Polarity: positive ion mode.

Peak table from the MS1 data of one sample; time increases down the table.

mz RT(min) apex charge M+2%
140.996 13.66 5.3e1 - -
158.960 13.66 3.7e1 - -
142.988 13.66 3.6e1 - -
526.419 13.67 6.2e1 1 -
141.956 13.69 3.6e1 - -
396.336 13.70 4.6e1 - -
468.381 13.70 4.3e1 - -
791.587 13.71 3.5e1 - -
747.560 13.71 3.3e1 - -
422.367 13.72 4.4e1 - -
379.295 13.72 3.3e1 - -
484.379 13.72 7.4e1 - -
410.354 13.72 6.2e1 - -
639.271 13.72 4.7e1 - -
243.882 13.72 3.1e1 - -
184.986 13.73 9.3e1 - -
139.926 13.73 4.4e1 - -
513.421 13.74 3.3e1 - -
614.477 13.75 8.2e1 - -
528.409 13.75 5.7e1 - -
438.379 13.75 5.6e1 - -
335.272 13.75 3.7e1 - -
149.953 13.76 1.2e2 - -
186.977 13.76 6.4e1 - -
153.950 13.76 6.0e1 - -
468.377 13.77 4.2e1 - -
790.591 13.77 7.4e1 - -
223.989 13.77 5.1e1 - -
121.959 13.77 3.4e1 - -
438.387 13.78 5.5e1 - -
115.966 13.78 4.7e1 - -
158.960 13.78 3.6e1 - -
513.437 13.78 3.3e1 - -
104.505 13.79 4.5e1 - -
436.388 13.79 3.7e1 - -
139.922 13.79 3.3e1 - -
408.355 13.79 3.2e1 - -
440.349 13.80 6.0e1 - -
154.970 13.80 3.3e1 - -
379.303 13.80 3.2e1 - -
452.396 13.81 3.8e1 - -
484.384 13.82 6.1e1 - -
454.368 13.82 5.1e1 - -
149.023 13.82 3.3e1 - -
448.381 13.82 3.1e1 - -
878.646 13.83 4.5e1 1 -
615.487 13.83 4.2e1 - -
158.002 13.83 3.7e1 - -
834.609 13.83 5.9e1 - -
878.632 13.83 4.5e1 - -
703.530 13.83 4.0e1 - -
243.884 13.83 3.8e1 - -
190.978 13.83 3.5e1 - -
158.966 13.85 3.7e1 - -
600.465 13.85 3.3e1 - -
396.331 13.87 3.8e1 - -
615.486 13.88 4.9e1 - -
498.393 13.88 4.7e1 - -
703.547 13.88 4.3e1 - -
790.579 13.88 7.5e1 1 -
424.373 13.88 6.5e1 - -
436.379 13.88 3.8e1 - -
180.952 13.88 3.3e1 - -
454.380 13.89 4.7e1 - -
659.514 13.89 4.6e1 - -
165.987 13.89 3.4e1 - -
284.906 13.89 3.2e1 - -
412.384 13.89 3.1e1 - -
512.407 13.90 4.8e1 - -
141.983 13.91 6.0e1 - -
484.376 13.92 7.2e1 - -
186.973 13.92 5.9e1 - -
379.301 13.93 3.3e1 - -
628.491 13.93 3.1e1 - -
746.558 13.94 8.9e1 - -
528.413 13.94 6.4e1 - -
542.419 13.94 3.3e1 - -
512.415 13.94 5.7e1 - -
366.325 13.94 4.4e1 - -
439.392 13.94 3.2e1 - -
165.984 13.95 3.2e1 - -
572.442 13.96 5.0e1 - -
243.885 13.96 3.1e1 - -
702.532 13.98 1.1e2 - -
436.388 13.98 3.9e1 - -
616.484 13.99 3.9e1 - -
443.326 13.99 3.6e1 - -
438.391 14.00 8.2e1 - -
484.382 14.00 7.9e1 - -
747.557 14.00 4.7e1 - -
527.434 14.00 4.6e1 - -
422.367 14.00 3.4e1 - -
659.507 14.01 5.8e1 - -
186.978 14.01 5.8e1 - -
556.442 14.01 4.5e1 - -
658.506 14.04 1.4e2 - -
790.580 14.04 6.4e1 - -
496.415 14.04 4.4e1 - -
707.499 14.04 3.8e1 - -
408.364 14.05 4.6e1 - -
672.521 14.05 4.2e1 - -
628.481 14.05 3.1e1 - -
452.403 14.05 6.2e1 - -
528.409 14.06 6.8e1 - -
572.442 14.06 5.4e1 - -
487.367 14.06 4.8e1 - -
410.353 14.07 5.7e1 - -
394.339 14.07 4.0e1 - -
165.988 14.07 3.1e1 - -
174.957 14.07 3.1e1 - -
614.480 14.08 1.4e2 - -
571.459 14.08 5.2e1 - -
483.408 14.08 3.3e1 - -
450.404 14.09 4.4e1 - -
452.396 14.10 7.4e1 - -
141.983 14.10 6.7e1 - -
426.401 14.10 3.8e1 - -
747.566 14.10 3.6e1 - -
556.437 14.10 3.5e1 - -
485.383 14.10 3.1e1 - -
498.391 14.11 5.0e1 - -
340.357 14.11 4.7e1 - -
139.924 14.11 3.6e1 - -
475.404 14.11 3.4e1 - -
439.389 14.11 3.4e1 - -
572.452 14.12 4.9e1 - -
834.613 14.14 4.4e1 1 -
570.454 14.15 1.4e2 - -
422.370 14.15 3.4e1 - -
702.539 14.16 1.0e2 1 -
615.493 14.16 5.4e1 - -
408.357 14.16 4.9e1 - -
335.278 14.16 3.6e1 - -
156.990 14.16 3.2e1 - -
151.950 14.16 7.7e1 - -
141.922 14.16 3.8e1 - -
190.981 14.16 3.5e1 - -
628.483 14.16 3.5e1 - -
453.410 14.17 4.6e1 - -
703.535 14.17 4.5e1 - -
396.332 14.17 4.2e1 - -
791.579 14.17 3.1e1 - -
243.882 14.18 5.4e1 - -
356.383 14.18 4.3e1 - -
445.323 14.18 3.9e1 - -
223.987 14.20 6.1e1 - -
454.368 14.20 6.0e1 - -
527.433 14.20 4.8e1 - -
466.436 14.20 4.1e1 - -
448.391 14.20 3.3e1 - -
496.420 14.21 6.1e1 - -
410.343 14.21 5.7e1 - -
462.407 14.21 3.3e1 - -
482.402 14.21 9.7e1 - -
487.370 14.21 5.0e1 - -
572.440 14.22 5.2e1 - -
476.417 14.22 4.0e1 - -
616.466 14.22 3.9e1 - -
475.397 14.22 3.6e1 - -
678.252 14.22 3.5e1 - -
451.396 14.23 3.5e1 - -
284.910 14.24 4.3e1 - -
462.398 14.25 3.7e1 - -
496.409 14.26 5.2e1 - -
408.356 14.27 4.9e1 - -
747.571 14.27 3.9e1 - -
484.384 14.27 8.2e1 - -
661.225 14.27 7.7e1 1 -
465.394 14.27 5.6e1 - -
443.330 14.27 5.2e1 - -
512.408 14.27 4.7e1 - -
394.345 14.27 3.8e1 - -
438.383 14.28 1.0e2 - -
424.374 14.28 5.7e1 - -
243.886 14.28 4.6e1 - -
542.429 14.28 4.3e1 - -
419.332 14.28 3.7e1 - -
716.551 14.28 3.6e1 - -
556.439 14.28 3.5e1 - -
615.483 14.29 5.1e1 - -
483.400 14.29 3.8e1 - -
422.374 14.29 3.6e1 - -
165.984 14.29 3.6e1 - -
377.319 14.29 3.2e1 - -
139.927 14.30 3.9e1 - -
366.319 14.30 3.9e1 - -
284.906 14.30 3.9e1 - -
600.467 14.30 3.3e1 - -
464.415 14.31 5.5e1 - -
527.432 14.31 4.9e1 - -
448.383 14.31 3.3e1 - -
572.442 14.32 6.5e1 - -
421.349 14.32 5.4e1 - -
453.413 14.32 4.1e1 - -
584.464 14.32 5.2e1 - -
394.339 14.32 3.2e1 - -
571.465 14.33 5.7e1 - -
423.345 14.33 4.3e1 - -
377.324 14.33 4.2e1 - -
141.984 14.34 7.8e1 - -
